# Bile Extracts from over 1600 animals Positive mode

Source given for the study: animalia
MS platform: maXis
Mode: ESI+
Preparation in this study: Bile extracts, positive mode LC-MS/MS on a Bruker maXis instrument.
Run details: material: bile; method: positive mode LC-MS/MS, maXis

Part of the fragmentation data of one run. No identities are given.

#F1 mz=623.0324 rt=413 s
623.030	84
620.423	6
619.443	6
559.031	7
558.019	30
541.006	14
540.003	100
478.993	8
477.988	38
475.993	26
457.975	10
455.985	29
415.973	17
414.953	5
413.976	14
395.965	5
393.973	22
353.957	6
352.939	5
351.951	7
333.948	6
331.956	14
291.936	8
289.938	6
287.949	6
283.015	5
269.939	5
168.004	5

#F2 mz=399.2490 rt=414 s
358.237	23
357.228	61
341.206	16
340.220	35
339.218	100
335.181	24
331.222	23
321.197	24
317.169	13
313.208	15
311.297	23
299.111	13
292.147	13
264.263	65
240.249	12
217.087	12
216.978	16
199.072	66
197.126	13
184.075	85
184.039	16
163.016	28
155.006	12
135.085	20
125.002	15
121.098	14
100.986	13
98.977	13

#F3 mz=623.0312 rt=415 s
623.029	97
559.024	7
558.018	34
541.005	10
540.004	100
478.990	7
477.991	35
475.992	19
457.980	9
455.983	18
415.971	20
413.972	11
411.978	4
393.965	23
353.957	6
352.948	4
351.955	5
349.964	5
333.953	6
331.950	13
329.961	7
289.945	8
287.946	7
270.987	4
269.936	6
267.933	5
245.929	5
125.992	5

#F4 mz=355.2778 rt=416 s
355.276	100
305.215	6
303.173	9
294.215	6
293.207	12
278.213	10
273.188	7
265.213	6
231.120	6
223.152	7
221.200	6
211.142	7
190.118	6
185.079	8
184.074	23
184.049	10
163.154	6
163.118	6
149.125	10
149.078	7
149.051	6
149.022	10
147.108	8
141.090	6
109.096	11
105.067	7
101.045	6
100.079	6

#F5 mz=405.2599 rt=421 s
405.259	100
366.230	2
365.224	5
365.197	3
364.211	4
364.153	2
363.210	18
360.292	2
355.195	2
353.174	1
339.119	2
331.224	3
331.136	1
293.231	1
264.275	2
264.242	2
233.064	1
209.117	2
205.125	2
184.078	8
163.017	2
136.090	1
133.104	2
123.082	2

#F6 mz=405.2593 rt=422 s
405.256	100
403.233	5
402.285	5
365.190	5
364.226	8
363.208	35
363.154	5
355.199	8
353.166	7
335.258	6
334.154	5
331.179	10
313.200	5
294.218	5
274.005	5
264.271	16
234.146	5
214.944	6
184.066	17
183.101	4
173.067	6
163.023	6
159.115	5
151.022	5
135.119	5
112.993	5
98.984	6
95.089	5

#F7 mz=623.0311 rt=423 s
623.034	92
621.394	5
620.386	6
558.015	30
541.012	14
540.007	100
478.992	6
477.993	40
476.993	5
475.995	21
457.988	9
455.989	16
415.966	14
413.976	12
393.966	18
353.961	6
352.951	7
351.957	7
331.954	14
331.226	16
329.960	6
309.951	5
291.934	7
290.922	6
289.947	5
288.937	6
287.949	6
248.983	6

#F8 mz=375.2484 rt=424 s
375.248	100
373.237	2
359.228	3
358.236	6
357.235	19
357.147	1
345.127	1
344.912	1
335.214	1
333.198	9
316.198	4
315.192	8
315.144	2
313.240	2
267.146	2
179.139	1
151.074	1
147.121	2
129.076	1
121.102	1
99.071	1
99.048	2

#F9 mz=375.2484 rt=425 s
375.249	100
373.251	34
373.211	10
373.169	5
357.246	21
336.223	8
335.220	10
333.199	15
329.192	10
315.168	5
302.142	5
247.164	6
221.157	6
189.142	5
183.111	5
149.086	8
110.108	5
109.105	4
105.072	4
97.051	5

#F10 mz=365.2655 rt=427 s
365.262	100
327.164	3
323.206	7
299.203	4
243.094	3
221.207	3
209.139	4
193.121	3
184.076	3
155.087	3
135.118	6
119.090	3
109.072	3
105.070	5
105.038	4
103.046	3
95.088	3

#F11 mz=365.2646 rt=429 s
365.263	100
363.257	4
363.148	3
357.204	2
356.225	2
321.205	2
276.103	2
184.080	4
173.136	3
152.091	2
134.963	2
121.062	2
109.098	2

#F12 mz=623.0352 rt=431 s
623.035	96
602.020	5
559.022	5
558.018	42
540.996	15
540.005	100
478.990	4
477.990	45
475.994	26
457.984	5
455.988	24
415.966	13
413.981	19
411.984	5
395.966	7
394.959	5
393.968	26
391.975	5
352.920	5
351.953	6
333.941	6
331.952	8
329.957	8
291.946	5
289.941	11
287.949	6
274.933	4
269.936	6

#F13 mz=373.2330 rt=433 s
373.234	100
333.198	2
333.169	1
332.188	8
331.186	39
331.098	2
201.165	1
95.063	1

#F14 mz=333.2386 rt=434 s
333.235	100
331.228	12
331.147	4
304.197	9
291.195	16
291.153	6
245.189	5
235.049	5
181.137	4
173.114	4
164.104	4
159.116	5
151.111	13
150.094	5
141.092	6
119.073	5
107.083	5

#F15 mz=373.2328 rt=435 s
373.234	100
335.169	2
334.162	2
333.239	2
333.178	3
333.035	1
332.199	6
331.187	39
331.140	4
302.104	1
283.241	2
260.052	1
225.031	2
222.190	1
219.070	1
211.033	1
193.072	1
169.151	1
159.028	2
155.079	1
152.099	1
137.127	1
135.100	1
110.094	1
97.043	2

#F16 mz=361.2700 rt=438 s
361.267	100
359.249	6
359.148	3
337.202	5
319.236	3
232.071	5
205.122	3
185.072	3
184.072	6
178.078	3
171.120	3
151.982	3
129.055	3
119.087	3
105.032	5
96.985	3

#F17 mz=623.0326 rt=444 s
623.035	100
621.404	5
559.029	6
558.017	39
541.004	12
540.001	98
539.906	9
478.988	6
478.960	7
477.988	43
476.992	6
475.993	31
457.989	6
455.987	28
415.970	13
414.973	6
413.974	10
393.968	30
353.955	5
351.952	7
333.945	7
331.954	12
329.961	5
309.946	5
289.941	7
270.983	6
247.935	5
125.991	9

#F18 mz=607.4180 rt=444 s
605.389	32
605.323	9
604.357	13
565.376	11
565.333	10
563.309	8
380.266	8
379.272	10
378.270	25
378.194	11
377.259	100
377.183	9
336.186	14
335.221	8
285.104	10
283.210	11
277.220	11
253.139	59
252.118	18
251.128	13
239.182	9
225.155	8
211.099	12
199.097	11
189.113	8
169.079	11
168.097	9
95.075	9

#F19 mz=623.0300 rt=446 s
623.030	100
621.381	5
558.014	32
541.006	12
540.004	95
539.906	6
539.863	6
495.989	5
478.974	7
477.990	40
475.991	26
457.989	6
455.985	23
415.971	15
413.977	13
395.954	7
393.971	23
391.973	5
352.953	6
351.960	11
331.955	12
309.952	6
291.935	6
290.926	9
289.940	11
287.948	10
269.932	6
125.988	6

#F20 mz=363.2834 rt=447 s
363.281	100
361.263	6
361.233	5
360.356	6
354.204	5
321.239	9
267.112	6
245.101	5
201.148	6
193.116	9
159.108	7
157.101	15
141.064	6
137.060	6
105.025	5
95.086	5

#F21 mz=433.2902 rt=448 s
433.291	100
431.301	1
418.980	1
393.240	2
393.150	1
392.245	7
391.243	31
390.274	1
370.206	1
364.298	1
363.275	1
357.280	1
357.234	1
350.201	2
349.190	3
347.968	1
345.968	2
344.974	6
339.275	2
335.172	1
326.973	2
290.217	1
243.045	1
184.061	1
146.993	1
107.081	1

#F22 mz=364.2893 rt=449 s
362.274	54
333.236	62
321.242	79
321.182	100
302.209	94
264.260	54
259.121	54
191.125	55
105.071	56
95.085	61

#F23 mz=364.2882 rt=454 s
364.285	100
362.258	19
322.248	18
321.237	28
303.232	10
217.168	10
195.099	9
184.072	15
166.077	10
159.079	12
118.038	11
107.085	11
101.054	11

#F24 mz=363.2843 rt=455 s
363.285	100
361.255	19
361.215	9
361.130	7
360.257	5
321.243	6
320.223	5
317.240	6
262.224	5
189.175	8
173.112	6
147.110	5
95.049	5

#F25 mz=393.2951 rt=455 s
393.293	100
391.273	3
352.250	5
351.250	17
351.179	1
351.137	1
347.186	1
329.170	1
327.160	1
307.133	1
287.184	1
275.160	1
264.273	1
237.149	1
225.212	1
211.044	1
204.099	1
200.163	1
199.039	1
184.072	4
175.031	1
173.020	1
134.142	1
125.094	1
108.055	1
95.085	1

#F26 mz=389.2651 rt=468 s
389.267	100
387.251	5
372.348	6
357.252	17
347.215	9
315.199	13
215.146	6
190.002	6
184.077	9
149.019	10
145.097	14

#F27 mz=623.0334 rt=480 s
623.028	98
621.440	7
621.394	7
559.033	8
558.018	42
557.935	6
541.003	18
540.006	100
539.920	6
477.994	48
475.992	31
457.981	11
455.982	26
416.960	8
415.965	25
413.975	12
393.968	40
393.915	7
371.969	7
353.956	6
351.967	12
351.942	15
331.940	12
331.190	10
329.958	6
311.931	7
289.944	13
125.987	7

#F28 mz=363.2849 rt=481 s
363.287	100
361.374	3
361.305	7
361.259	11
361.228	5
361.133	3
359.251	3
321.241	11
320.269	3
218.181	3
105.030	3
95.090	3

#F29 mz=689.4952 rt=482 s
689.489	77
687.468	100
686.538	11
686.466	27
686.425	15
503.372	11
395.273	13
394.257	12
393.257	11
377.261	27
364.281	14
363.286	43
359.256	27
353.225	30
351.209	11
337.233	11
335.256	10
335.225	23
333.202	15
323.182	41
293.170	34
289.176	93
251.115	12
247.131	38
237.147	23
209.116	18
195.099	10
194.126	9

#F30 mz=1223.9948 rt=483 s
823.656	3
782.554	4
781.553	4
780.552	4
464.352	7
464.308	2
442.341	11
441.333	32
425.325	5
424.326	33
424.261	4
423.320	100
184.074	5

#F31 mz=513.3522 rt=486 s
513.353	100
498.525	5
473.302	5
472.328	8
472.294	13
472.256	7
471.301	28
471.252	5
471.200	4
471.137	4
469.371	14
343.261	5
302.231	5
278.152	5
256.260	4
243.092	6
172.961	6
141.921	4
123.119	5

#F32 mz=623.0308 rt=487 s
623.035	100
621.452	5
621.406	6
558.020	43
541.007	14
540.007	91
539.925	11
519.992	6
477.983	35
475.995	30
455.980	20
455.921	6
415.962	18
413.971	14
395.964	6
393.968	24
391.965	6
373.973	7
365.214	14
351.963	7
332.946	5
331.955	20
311.942	8
291.934	7
289.947	6
267.941	7
248.982	6
204.973	6

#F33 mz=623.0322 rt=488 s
623.032	100
621.470	6
621.423	11
558.007	25
557.953	7
541.016	17
540.003	93
539.904	8
478.992	7
477.989	41
476.000	21
457.990	8
455.985	27
416.967	7
415.972	12
413.971	20
393.972	30
391.978	10
366.214	6
365.217	23
353.947	10
352.938	9
333.956	10
331.953	13
323.175	10
292.928	7
289.951	9
253.140	10

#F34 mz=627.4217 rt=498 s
627.421	100
625.451	2
624.029	5
586.376	14
585.373	24
585.313	5
584.443	2
583.438	5
544.320	5
543.336	5
541.341	3
499.317	3
489.302	3
349.194	3
333.209	4
331.205	2
319.150	3
317.180	2
307.204	3
307.149	7
266.226	2
261.107	5
240.153	2
237.143	3
187.143	2
174.101	2
113.093	2
97.068	2

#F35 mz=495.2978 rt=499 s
495.299	100
493.231	5
427.312	5
382.370	6
355.869	4
276.200	4
212.238	5
184.078	11
109.099	5
98.086	4

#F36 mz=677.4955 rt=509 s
677.494	100
675.515	14
675.422	2
674.508	4
393.268	1
378.266	2
377.265	5
365.225	1
357.206	1
354.230	1
353.230	3
335.216	1
323.185	1
321.239	1
320.229	1
319.225	1
311.180	1
295.148	2
265.149	1
265.122	1
263.160	3
249.150	2
237.141	1
235.132	3
221.116	4
209.110	3
184.074	1
155.070	1

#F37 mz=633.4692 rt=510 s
633.469	100
631.479	5
631.436	3
631.315	1
630.494	1
630.434	1
590.450	1
507.337	1
421.227	1
357.268	1
352.236	1
351.219	1
350.242	1
349.229	1
339.189	1
335.255	1
334.231	1
333.242	1
311.135	1
263.109	1
259.117	1
243.115	1
232.092	1
215.087	1
172.076	1
171.061	1
155.069	1
125.097	1

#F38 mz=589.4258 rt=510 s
587.428	38
587.373	18
548.365	6
547.350	7
463.295	15
383.314	6
361.263	12
360.258	11
359.253	29
337.159	8
336.218	17
335.218	100
335.170	11
333.200	8
317.208	8
281.173	7
254.139	8
253.141	68
249.160	6
235.132	13
225.107	7
223.134	10
199.095	6
195.101	61
188.069	8
173.118	8
171.066	9
107.088	6

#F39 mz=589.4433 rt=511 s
589.442	100
587.406	2
547.353	1
463.301	2
405.221	1
361.261	1
359.250	2
338.166	1
337.167	1
336.222	2
336.159	1
335.217	9
335.118	1
333.212	1
318.216	1
317.212	1
269.119	1
264.266	1
253.139	2
243.121	1
231.215	1
221.116	1
209.107	1
199.096	2
195.098	3
188.066	1
171.062	1
127.036	1

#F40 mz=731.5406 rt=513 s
731.538	22
729.524	16
728.509	5
727.516	3
393.257	2
375.252	2
237.144	2
185.073	5
184.073	100

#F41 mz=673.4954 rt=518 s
673.500	100
671.486	39
670.468	11
670.416	7
632.459	5
631.430	8
572.370	4
571.369	6
393.261	6
391.242	5
378.264	5
377.258	19
361.277	6
359.254	11
353.224	6
351.204	4
337.225	6
336.224	5
335.217	31
319.221	8
295.154	10
291.122	5
264.133	7
263.163	4
261.142	4
237.151	9
235.129	7
209.112	7

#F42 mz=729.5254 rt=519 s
729.523	95
727.505	43
727.401	6
727.350	4
726.490	7
689.504	7
688.481	5
687.472	7
687.425	7
659.454	5
543.497	4
542.491	4
421.227	4
393.265	5
393.228	6
392.251	4
391.237	13
389.222	4
377.259	6
362.285	4
361.283	6
359.229	4
339.282	5
335.218	4
277.219	4
237.154	7
185.070	6
184.073	100

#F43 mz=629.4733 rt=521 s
629.472	82
627.456	19
626.445	8
626.368	4
377.275	7
377.249	7
351.245	12
350.241	24
349.232	100
348.228	5
337.222	4
336.256	4
336.222	14
336.192	10
335.218	89
333.229	7
331.228	8
331.202	6
321.253	5
318.211	16
318.176	4
317.207	25
315.196	4
309.155	9
249.142	31
237.148	4
209.116	10
195.098	7

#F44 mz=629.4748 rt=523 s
629.470	100
627.451	27
626.461	15
377.262	26
369.348	7
359.264	8
350.222	12
350.154	10
349.234	97
336.217	8
335.215	24
333.224	16
333.187	8
332.225	7
331.218	19
322.240	7
321.243	17
320.222	6
319.215	7
318.210	21
317.206	20
317.181	9
309.171	7
249.147	9
247.210	6
237.148	9
209.114	51
209.080	6

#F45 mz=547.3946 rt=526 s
547.398	7
545.420	4
545.361	2
544.552	3
345.266	4
254.146	13
253.141	100
227.112	3
226.113	12
225.108	80

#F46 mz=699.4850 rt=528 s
697.493	4
696.495	3
631.489	2
184.073	100
125.002	2

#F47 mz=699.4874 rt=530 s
631.483	4
184.073	100

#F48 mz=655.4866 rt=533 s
655.479	100
653.482	12
653.439	13
652.566	5
652.457	6
378.278	6
377.264	27
375.225	6
373.202	5
363.261	5
361.269	11
360.254	6
359.252	49
349.228	10
345.199	5
337.201	5
336.220	14
335.218	60
333.205	6
320.225	6
319.222	23
318.219	6
317.205	19
301.218	8
268.129	5
267.114	5
237.151	6
209.116	7

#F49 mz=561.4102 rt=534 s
561.415	14
559.525	10
559.429	15
559.357	6
422.236	2
345.276	5
291.206	3
269.173	3
267.159	15
267.118	5
254.147	3
253.141	13
241.130	6
240.128	21
240.099	4
239.123	100
226.123	2
225.113	6
184.885	4
151.116	2
121.106	4
95.049	4

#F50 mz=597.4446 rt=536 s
597.447	17
595.438	26
595.269	3
594.418	2
532.473	3
485.360	3
443.344	5
369.346	4
368.329	7
367.337	13
367.294	6
343.184	6
341.191	3
321.245	4
319.225	5
317.201	15
317.159	4
315.195	4
293.209	2
212.096	13
211.094	100
205.119	2
195.097	2
159.117	4
147.113	3
145.098	3
135.119	2
131.084	4

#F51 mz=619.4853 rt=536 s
619.490	100
617.470	54
617.417	80
617.297	13
558.021	42
540.999	9
540.004	83
478.964	9
477.986	53
475.989	20
455.988	22
415.974	20
413.983	21
395.968	12
393.985	16
393.952	20
361.239	19
349.240	20
336.219	11
335.217	34
331.946	11
325.208	13
309.948	9
295.156	10
235.087	10
233.078	43
221.113	11
195.098	11
